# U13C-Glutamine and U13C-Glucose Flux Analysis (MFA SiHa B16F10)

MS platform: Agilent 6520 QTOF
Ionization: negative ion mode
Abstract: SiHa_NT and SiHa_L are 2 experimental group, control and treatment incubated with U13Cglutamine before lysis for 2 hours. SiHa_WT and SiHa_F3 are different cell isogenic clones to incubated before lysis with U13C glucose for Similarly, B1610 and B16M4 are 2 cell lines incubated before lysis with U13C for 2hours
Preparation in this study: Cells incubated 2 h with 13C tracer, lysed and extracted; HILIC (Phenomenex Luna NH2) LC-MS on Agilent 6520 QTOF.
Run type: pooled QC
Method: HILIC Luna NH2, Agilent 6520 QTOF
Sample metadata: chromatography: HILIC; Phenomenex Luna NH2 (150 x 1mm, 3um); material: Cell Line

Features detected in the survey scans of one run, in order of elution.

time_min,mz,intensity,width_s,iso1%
6.63,229.094,1.6e3,33,-
6.63,334.141,1.5e3,37,-
6.64,177.042,2.5e3,160,-
6.64,602.326,2.3e3,73,-
6.64,325.032,1.2e3,15,-
6.66,389.126,4.0e3,45,-
6.66,173.957,3.2e3,113,-
6.66,430.061,2.5e3,58,-
6.66,795.568,1.8e3,41,48
6.66,391.124,1.4e3,22,-
6.66,159.102,1.4e3,28,-
6.68,256.096,2.7e3,62,-
6.68,197.021,2.4e3,50,-
6.68,221.052,2.1e3,22,-
6.68,173.094,1.8e3,21,-
6.68,185.116,1.4e3,36,-
6.68,764.568,1.2e3,6,-
6.69,597.304,3.9e3,41,43
6.69,285.046,2.2e3,94,-
6.69,443.133,1.5e3,33,-
6.71,289.062,3.3e3,10,-
6.71,794.559,2.5e3,54,-
6.71,367.243,1.2e3,38,-
6.71,736.524,1.2e3,26,-
6.73,790.544,3.3e3,40,-
6.73,249.036,1.6e3,21,-
6.74,793.575,2.6e3,55,-
6.74,182.046,1.4e3,5,-
6.74,290.062,1.2e3,53,-
6.76,619.292,1.3e3,21,-
6.78,441.134,2.5e3,58,41
6.78,854.562,1.2e3,51,-
6.79,247.042,3.2e3,66,16
6.79,465.170,2.7e3,19,-
6.81,325.033,1.3e3,31,-
6.84,182.048,1.6e3,11,-
6.84,292.073,1.2e3,10,-
6.86,209.068,1.2e3,27,-
6.88,155.946,2.3e3,120,-
6.88,225.079,1.3e3,11,-
6.89,157.086,2.6e3,73,-
6.89,699.499,1.4e3,43,-
6.89,391.130,1.2e3,7,-
6.91,232.924,3.5e3,132,-
6.91,336.898,2.2e3,102,-
6.91,300.115,1.3e3,46,-
6.93,171.134,1.8e3,35,-
6.93,156.946,1.6e3,127,-
6.93,141.016,1.5e3,52,-
6.93,600.513,1.2e3,17,-
6.94,185.112,1.2e3,5,-
6.96,289.060,3.1e3,20,-
6.96,173.107,2.4e3,9,-
6.96,571.291,1.2e3,25,-
6.98,165.057,3.0e3,23,-
6.98,174.059,2.8e3,35,-
6.98,389.307,1.7e3,104,-
6.98,823.594,1.6e3,54,69
6.98,495.280,1.5e3,24,-
6.99,465.173,4.1e3,75,-
6.99,319.139,2.4e3,12,-
7.01,573.483,3.3e3,47,-
7.01,221.055,1.5e3,18,-
7.01,209.069,1.5e3,34,-
7.01,300.111,1.3e3,7,-
7.01,352.857,1.3e3,73,-
7.03,256.193,2.1e3,11,-
7.03,249.034,1.3e3,35,-
7.03,580.504,1.2e3,39,-
7.04,451.253,2.2e3,28,-
7.04,575.484,1.7e3,43,-
7.06,822.593,2.4e3,63,-
7.06,466.174,1.6e3,62,-
7.06,582.510,1.6e3,43,-
7.08,173.110,2.8e3,7,-
7.08,352.081,2.2e3,14,-
7.08,212.080,1.4e3,16,-
7.09,275.110,2.2e3,33,-
7.09,576.490,1.6e3,47,41
7.09,848.618,1.2e3,44,-
7.09,263.021,1.2e3,18,-
7.11,174.956,2.7e3,137,-
7.11,345.132,2.5e3,6,-
7.11,479.175,1.6e3,65,-
7.11,225.079,1.2e3,64,-
7.11,359.118,1.2e3,17,-
7.11,227.200,1.2e3,92,-
7.13,574.481,4.0e3,48,-
7.13,289.057,3.1e3,101,-
7.14,131.071,3.2e3,28,-
7.14,354.035,1.8e3,11,-
7.14,578.498,1.2e3,40,-
7.16,235.180,2.0e3,65,-
7.16,171.134,1.6e3,20,-
7.18,407.224,2.8e3,25,-
7.18,272.103,2.0e3,9,-
7.18,115.074,1.4e3,21,-
7.19,292.891,3.4e3,113,-
7.19,597.528,2.7e3,34,56
7.19,310.902,1.5e3,94,-
7.19,352.853,1.2e3,7,-
7.21,599.232,3.4e3,68,-
7.21,171.102,2.9e3,63,-
7.23,847.610,2.7e3,76,-
7.24,534.222,2.0e3,37,-
7.24,194.938,1.2e3,16,-
7.26,363.201,2.6e3,22,31
7.26,272.101,2.1e3,70,-
7.26,600.234,1.8e3,50,-
7.26,173.100,1.7e3,6,-
7.26,718.529,1.5e3,43,-
7.28,93.034,2.5e3,59,-
7.28,291.099,1.8e3,14,-
7.29,221.052,1.3e3,15,-
7.31,208.070,3.3e3,176,-
7.33,832.514,3.1e3,23,64
7.33,940.647,1.7e3,50,47
7.33,253.019,1.6e3,48,-
7.33,725.530,1.3e3,93,-
7.36,360.128,2.1e3,44,-
7.38,258.920,1.8e3,58,-
7.39,767.542,4.3e3,38,-
7.39,407.157,2.1e3,63,-
7.39,245.099,1.3e3,23,-
7.39,599.502,1.2e3,9,-
7.41,806.498,2.6e3,20,52
7.43,846.597,2.9e3,67,-
7.43,319.168,2.9e3,13,26
7.44,845.610,3.8e3,66,-
7.44,384.123,1.5e3,14,-
7.46,366.150,1.9e3,65,-
7.46,212.077,1.4e3,27,-
7.46,331.264,1.2e3,7,-
7.49,262.068,2.3e3,12,-
7.49,280.025,1.4e3,55,-
7.49,514.282,1.2e3,19,-
7.51,399.096,3.1e3,49,-
7.51,809.515,2.9e3,24,-
7.51,438.172,1.6e3,48,-
7.51,296.000,1.2e3,48,-
7.53,939.644,3.0e3,43,-
7.53,774.542,1.7e3,49,-
7.53,225.149,1.7e3,19,-
7.53,143.070,1.5e3,28,-
7.54,160.042,3.1e3,21,-
7.54,218.021,2.2e3,49,-
7.54,336.898,1.8e3,34,-
7.54,244.180,1.8e3,18,-
7.56,275.139,2.4e3,17,-
7.56,209.066,1.2e3,9,-
7.58,354.031,3.8e3,56,-
7.58,229.163,1.4e3,11,-
7.61,174.058,1.3e3,9,-
7.61,171.136,1.3e3,17,-
7.61,782.496,1.2e3,27,-
7.64,393.141,1.7e3,59,-
7.66,262.069,3.0e3,64,-
7.66,164.065,1.7e3,18,-
7.66,331.265,1.4e3,47,-
7.68,172.097,2.1e3,19,-
7.68,202.104,1.9e3,15,-
7.68,965.659,1.3e3,52,-
7.68,822.565,1.2e3,18,-
7.68,229.159,1.2e3,10,-
7.69,275.106,2.1e3,51,-
7.71,784.512,3.7e3,29,-
7.71,448.304,2.8e3,26,-
7.71,616.429,1.7e3,23,-
7.73,155.946,1.4e3,22,-
7.76,618.430,2.0e3,23,-
7.76,231.123,1.4e3,22,-
7.78,173.099,1.5e3,22,-
7.79,177.040,2.6e3,95,-
7.79,785.516,1.9e3,33,-
7.81,381.109,3.5e3,45,-
7.81,117.056,2.2e3,26,-
7.81,883.584,1.9e3,48,-
7.83,759.501,3.8e3,27,-
7.83,158.081,2.9e3,34,-
7.84,487.079,2.4e3,23,34
7.84,384.125,1.7e3,35,-
7.84,209.066,1.5e3,21,-
7.86,248.971,2.9e3,38,-
7.86,130.053,1.2e3,11,-
7.88,368.981,1.3e3,19,-
7.88,370.983,1.2e3,15,-
7.89,485.079,2.2e3,23,-
7.89,478.162,1.6e3,44,-
7.91,80.916,2.3e3,20,-
7.91,290.989,1.5e3,20,-
7.91,265.146,1.4e3,54,-
7.91,528.232,1.2e3,19,-
7.93,343.036,3.4e3,41,-
7.93,78.918,2.3e3,22,-
7.93,258.920,1.8e3,32,-
7.93,292.986,1.5e3,22,-
7.93,389.034,1.2e3,18,-
7.94,121.028,2.7e3,31,-
7.96,166.017,2.6e3,10,-
8.04,733.484,3.2e3,24,-
